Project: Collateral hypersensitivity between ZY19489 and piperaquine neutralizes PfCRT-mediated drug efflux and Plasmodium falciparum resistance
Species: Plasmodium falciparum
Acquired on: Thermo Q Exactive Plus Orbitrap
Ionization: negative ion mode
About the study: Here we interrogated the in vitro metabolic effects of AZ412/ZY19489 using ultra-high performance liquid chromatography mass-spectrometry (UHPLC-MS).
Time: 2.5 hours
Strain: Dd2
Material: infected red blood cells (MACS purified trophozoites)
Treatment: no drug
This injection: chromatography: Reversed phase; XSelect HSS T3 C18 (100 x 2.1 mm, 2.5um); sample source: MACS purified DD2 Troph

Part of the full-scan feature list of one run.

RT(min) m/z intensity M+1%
19.47 426.323 1.5e5 -
19.47 319.216 1.3e5 -
19.48 428.313 3.3e5 20
19.48 659.476 2.0e5 37
19.48 268.228 1.8e5 -
19.48 310.239 1.0e5 -
19.48 481.285 9.5e4 -
19.48 423.360 8.6e4 -
19.48 377.258 8.3e4 -
19.48 447.330 7.3e4 -
19.49 595.506 2.5e5 42
19.49 636.460 2.5e5 33
19.49 623.440 1.8e5 -
19.49 413.339 1.8e5 -
19.49 448.326 1.7e5 -
19.49 559.376 1.2e5 -
19.49 539.407 9.9e4 -
19.49 593.418 9.8e4 -
19.49 481.365 9.1e4 -
19.49 369.247 8.9e4 -
19.49 464.302 8.3e4 -
19.49 365.209 7.2e4 -
19.49 526.386 7.0e4 -
19.50 726.496 3.7e5 49
19.50 346.239 2.3e5 -
19.50 582.486 2.1e5 35
19.50 322.275 1.6e5 -
19.50 546.355 1.1e5 -
19.50 580.397 1.0e5 -
19.50 435.323 8.6e4 -
19.50 345.154 8.3e4 -
19.50 345.203 8.2e4 -
19.50 329.197 7.3e4 -
19.50 435.250 7.2e4 -
19.51 459.203 6.8e5 26
19.51 329.209 4.3e5 16
19.51 449.174 2.8e5 -
19.51 509.360 2.2e5 33
19.51 552.402 1.7e5 -
19.51 404.245 1.5e5 -
19.51 690.366 1.1e5 -
19.51 353.198 1.0e5 -
19.51 580.434 8.3e4 -
19.51 501.250 8.1e4 -
19.52 332.183 1.6e5 -
19.52 496.340 1.5e5 -
19.52 640.350 1.2e5 -
19.52 400.290 1.1e5 -
19.52 451.171 9.3e4 -
19.52 293.224 8.7e4 -
19.52 517.225 7.2e4 -
19.53 494.970 6.3e5 -
19.53 318.172 3.5e5 28
19.53 293.187 3.3e5 -
19.53 333.219 2.2e5 -
19.53 406.224 2.1e5 -
19.53 277.145 1.8e5 -
19.53 330.193 1.8e5 -
19.53 263.213 1.5e5 -
19.53 368.292 1.3e5 -
19.53 256.229 1.2e5 -
19.53 620.429 1.1e5 -
19.53 418.261 7.3e4 -
19.53 377.209 7.0e4 -
19.53 633.450 7.0e4 -
19.54 389.258 5.8e5 21
19.54 316.250 5.5e5 21
19.54 409.271 3.9e5 24
19.54 265.192 3.4e5 -
19.54 302.234 3.0e5 -
19.54 382.224 2.2e5 -
19.54 951.258 1.9e5 60
19.54 276.197 1.8e5 -
19.54 416.277 1.6e5 -
19.54 738.948 1.4e5 -
19.54 479.386 1.1e5 -
19.54 368.970 9.5e4 -
19.54 391.225 8.8e4 -
19.54 386.211 8.4e4 -
19.54 405.240 8.3e4 -
19.54 405.253 7.7e4 -
19.54 477.297 7.2e4 -
19.54 396.218 6.9e4 -
19.55 306.208 4.6e5 18
19.55 250.145 3.7e5 -
19.55 439.355 3.3e5 26
19.55 753.257 2.3e5 -
19.55 630.366 1.9e5 42
19.55 499.376 1.5e5 -
19.55 279.172 1.3e5 -
19.55 302.190 1.2e5 -
19.55 456.259 9.1e4 -
19.55 486.355 8.8e4 -
19.55 483.381 7.7e4 -
19.55 411.323 6.9e4 -
19.56 403.297 7.7e4 -
19.57 322.186 4.0e5 -
19.57 294.219 1.9e5 -
19.57 321.189 1.9e5 -
19.57 283.239 1.6e5 -
19.57 346.224 1.6e5 -
19.57 317.224 1.5e5 -
19.57 480.345 1.4e5 -
19.57 509.396 7.7e4 -
19.58 360.240 6.4e5 18
19.58 449.151 5.9e5 19
19.58 288.218 4.6e5 18
19.58 364.214 4.2e5 22
19.58 395.328 2.9e5 -
19.58 363.230 2.9e5 22
19.58 379.224 1.6e5 -
19.58 424.235 1.3e5 -
19.58 482.397 1.1e5 -
19.58 420.240 1.1e5 -
19.58 403.190 1.1e5 -
19.58 537.391 9.3e4 -
19.58 328.250 9.2e4 -
19.58 407.269 8.9e4 -
19.58 317.201 8.5e4 -
19.58 340.250 7.0e4 -
19.58 325.250 4.9e5 21
19.58 391.274 3.8e5 20
19.58 322.203 2.6e5 -
19.58 268.156 2.2e5 -
19.58 309.171 1.6e5 -
19.59 349.214 1.9e5 -
19.59 301.206 1.4e5 -
19.59 740.511 1.3e5 -
19.59 336.195 1.0e5 -
19.59 423.251 9.6e4 -
19.59 361.221 9.4e4 -
19.59 356.200 8.9e4 -
19.59 461.266 8.1e4 -
19.60 356.245 3.9e5 24
19.60 378.229 3.3e5 22
19.60 346.260 3.2e5 -
19.60 592.543 3.2e5 36
19.60 362.218 2.0e5 -
19.60 608.538 1.4e5 -
19.60 607.506 1.2e5 -
19.60 412.234 1.1e5 -
19.60 418.293 1.0e5 -
19.60 298.239 8.5e4 -
19.60 426.298 7.5e4 -
19.61 432.331 5.5e5 23
19.61 408.310 4.8e5 28
19.61 647.538 3.6e5 43
19.61 500.281 3.4e5 -
19.61 609.522 3.4e5 35
19.61 668.486 3.1e5 45
19.61 625.517 2.9e5 35
19.61 431.335 2.8e5 -
19.61 386.328 2.7e5 -
19.61 422.295 2.5e5 -
19.61 721.550 2.5e5 34
19.61 637.455 2.5e5 41
19.61 688.491 2.2e5 -
19.61 624.460 1.8e5 -
19.61 544.287 1.7e5 -
19.61 583.506 1.7e5 -
19.61 545.283 1.7e5 -
19.61 475.281 1.3e5 -
19.61 692.487 1.2e5 -
19.61 664.455 1.2e5 -
19.61 632.465 1.0e5 -
19.61 406.243 9.7e4 -
19.61 627.533 9.6e4 -
19.61 596.428 9.6e4 -
19.61 526.495 9.3e4 -
19.61 680.595 9.0e4 -
19.61 596.500 8.8e4 -
19.61 656.486 8.5e4 -
19.61 499.284 8.5e4 -
19.61 278.213 8.0e4 -
19.61 336.255 7.9e4 -
19.61 422.274 7.9e4 -
19.62 723.565 3.4e5 40
19.62 716.535 2.4e5 -
19.62 543.224 1.8e5 -
19.62 649.554 1.6e5 -
19.62 675.603 1.6e5 -
19.62 663.470 1.4e5 -
19.62 694.575 1.1e5 -
19.62 709.513 9.6e4 -
19.62 372.312 7.4e4 -
19.63 690.507 2.8e5 -
19.63 576.402 2.7e5 37
19.63 757.510 2.6e5 43
19.63 716.557 1.9e5 -
19.63 719.534 1.7e5 -
19.63 648.460 1.2e5 -
19.63 555.475 1.1e5 -
19.63 465.237 1.0e5 -
19.63 487.301 1.0e5 -
19.63 514.296 1.0e5 -
19.63 565.207 9.2e4 -
19.63 429.278 8.2e4 -
19.64 344.224 6.7e5 23
19.64 667.502 5.1e5 37
19.64 449.264 4.3e5 21
19.64 501.277 4.2e5 19
19.64 313.214 3.9e5 -
19.64 666.471 3.8e5 35
19.64 398.211 3.7e5 -
19.64 652.492 3.5e5 36
19.64 430.256 3.4e5 -
19.64 471.292 3.2e5 -
19.64 403.237 2.0e5 -
19.64 636.460 1.9e5 -
19.64 397.298 1.8e5 -
19.64 665.523 1.8e5 -
19.64 611.538 1.6e5 -
19.64 634.481 1.5e5 -
19.64 718.503 1.4e5 -
19.64 400.207 1.3e5 -
19.64 371.327 1.1e5 -
19.64 675.533 1.1e5 -
19.64 665.486 1.0e5 -
19.64 707.496 9.9e4 -
19.64 663.507 9.3e4 -
19.64 377.208 9.0e4 -
19.64 739.560 8.8e4 -
19.64 734.569 8.2e4 -
19.65 359.292 4.2e5 -
19.65 336.291 2.7e5 -
19.65 384.195 2.0e5 -
19.65 568.434 1.8e5 -
19.65 593.527 1.4e5 -
19.65 527.479 1.3e5 -
19.65 425.230 9.8e4 -
19.65 720.519 9.2e4 -
19.65 402.265 9.1e4 -
19.65 274.181 8.7e4 -
19.65 680.485 6.9e4 -
19.66 703.539 4.1e5 46
19.66 316.192 8.0e4 -
19.67 260.187 3.0e5 -
19.67 339.237 9.4e4 -
19.67 399.214 8.7e4 -
19.67 426.323 8.7e4 -
19.67 691.502 8.1e4 -
19.68 441.407 1.7e5 -
19.68 461.182 1.5e5 -
19.68 299.270 1.1e5 -
19.68 430.301 9.8e4 -
19.68 302.189 8.0e4 -
19.68 495.261 8.0e4 -
19.68 251.177 7.9e4 -
19.69 358.224 4.8e5 18
19.69 263.213 3.6e5 -
19.69 384.276 2.5e5 -
19.69 304.192 1.6e5 -
19.69 415.282 1.4e5 -
19.69 257.176 1.2e5 -
19.69 366.248 9.6e4 -
19.69 374.218 6.9e4 -
19.70 323.235 4.3e5 22
19.70 262.181 3.1e5 -
19.70 636.533 2.8e5 43
19.70 404.227 1.8e5 -
19.70 301.250 1.6e5 -
19.70 782.711 1.4e5 102
19.70 400.290 9.5e4 -
19.70 403.231 9.2e4 -
19.70 484.412 8.9e4 -
19.70 407.269 8.1e4 -
19.70 479.386 7.6e4 -
19.70 343.297 7.0e4 -
19.71 385.271 6.5e5 23
19.71 280.180 4.6e5 -
19.71 410.339 3.2e5 27
19.71 339.266 2.1e5 -
19.71 250.153 1.8e5 -
19.71 608.429 1.8e5 -
19.71 373.244 1.6e5 -
19.71 359.212 1.3e5 -
19.71 609.460 1.3e5 -
19.71 469.329 1.2e5 -
19.71 325.203 1.1e5 -
19.71 375.229 1.0e5 -
19.71 358.216 9.2e4 -
19.71 356.264 9.0e4 -
19.71 364.261 7.1e4 -
19.72 349.250 6.3e5 21
19.72 355.225 5.8e5 18
19.72 372.214 4.4e5 -
19.72 294.208 4.1e5 19
19.72 536.371 3.0e5 25
19.72 395.256 2.4e5 -
19.72 578.418 1.6e5 -
19.72 405.259 1.4e5 -
19.72 411.251 1.3e5 -
19.72 398.266 1.3e5 -
19.72 437.266 1.1e5 -
19.72 304.156 9.6e4 -
19.72 410.275 9.4e4 -
19.72 313.222 8.9e4 -
19.72 404.263 8.9e4 -
19.72 381.313 8.5e4 -
19.72 258.171 8.0e4 -
19.72 275.129 7.9e4 -
19.72 445.272 7.9e4 -
19.72 431.292 7.6e4 -
19.72 336.182 7.1e4 -
19.72 495.381 7.1e4 -
19.73 355.297 3.9e5 22
19.73 279.161 2.2e5 -
19.73 418.292 1.4e5 -
19.73 592.434 1.3e5 -
19.73 514.285 1.2e5 -
19.73 293.140 9.8e4 -
19.73 283.239 8.0e4 -
19.73 388.251 7.5e4 -
19.74 286.203 4.2e5 -
19.74 316.229 2.2e5 -
19.74 470.397 2.1e5 -
19.74 644.465 1.3e5 -
19.74 331.180 1.2e5 -
19.74 397.235 1.0e5 -
19.74 481.292 8.9e4 -
19.74 269.224 8.3e4 -
19.74 469.292 7.1e4 -
19.75 332.224 3.7e5 21
19.75 370.216 3.6e5 37
19.75 373.235 2.9e5 -
19.75 311.235 2.6e5 -
19.75 396.240 2.6e5 -
19.75 440.264 2.5e5 -
19.75 385.179 2.2e5 -
19.75 386.255 1.9e5 -
19.75 661.554 1.9e5 37
19.75 413.266 1.5e5 -
19.75 385.227 1.4e5 -
19.75 388.233 1.4e5 -
19.75 919.232 1.0e5 -
19.75 367.225 9.7e4 -
19.75 283.203 9.1e4 -
19.75 747.565 8.4e4 -
19.75 319.216 8.4e4 -
19.75 387.251 8.1e4 -
19.75 414.287 8.0e4 -
19.75 386.211 7.8e4 -
19.75 443.350 7.6e4 -
19.75 405.240 7.5e4 -
19.75 356.318 7.3e4 -
19.75 494.397 1.6e5 -
19.75 439.267 1.1e5 -
19.77 371.256 4.0e5 19
19.77 256.229 3.9e5 -
19.77 358.316 2.4e5 -
19.77 318.229 1.8e5 -
19.77 415.355 1.1e5 -
19.78 364.250 5.8e5 21
19.78 392.209 3.9e5 20
19.78 336.219 3.7e5 -
19.78 305.209 3.1e5 -
19.78 335.211 3.0e5 -
19.78 322.239 2.7e5 -
19.78 347.234 2.4e5 -
19.78 296.223 2.3e5 -
19.78 393.349 1.9e5 -
19.78 292.205 1.7e5 -
19.78 435.270 1.5e5 -
19.78 408.324 1.3e5 -
19.78 293.224 9.9e4 -
19.78 375.243 9.5e4 -
19.78 306.185 7.2e4 -
19.78 345.276 7.2e4 -
19.79 650.992 1.7e5 -
19.79 478.318 1.4e5 -
19.79 354.239 1.3e5 -
19.79 428.266 1.2e5 -
19.79 293.196 1.1e5 -
19.79 294.219 1.0e5 -
19.79 649.996 1.0e5 -
19.79 434.274 9.4e4 -
19.79 393.248 9.2e4 -
19.79 343.213 9.2e4 -
19.79 523.339 8.1e4 -
19.80 285.126 4.5e5 15
19.80 418.261 3.6e5 24
19.80 358.239 2.5e5 -
19.80 323.271 2.2e5 -
19.80 283.111 2.0e5 -
19.80 425.266 1.9e5 -
19.80 316.169 1.9e5 -
19.80 951.258 1.6e5 50
19.80 394.216 1.5e5 -
19.80 431.313 1.3e5 -
19.80 340.228 1.3e5 -
19.80 281.187 1.1e5 -
19.80 337.208 1.0e5 -
19.80 429.334 9.5e4 -
19.80 361.227 8.8e4 -
19.80 328.169 8.4e4 -
19.80 438.250 7.2e4 -
19.80 341.209 6.9e4 -
19.81 275.187 6.4e5 15
19.81 307.203 1.7e5 -
19.81 265.145 1.6e5 -
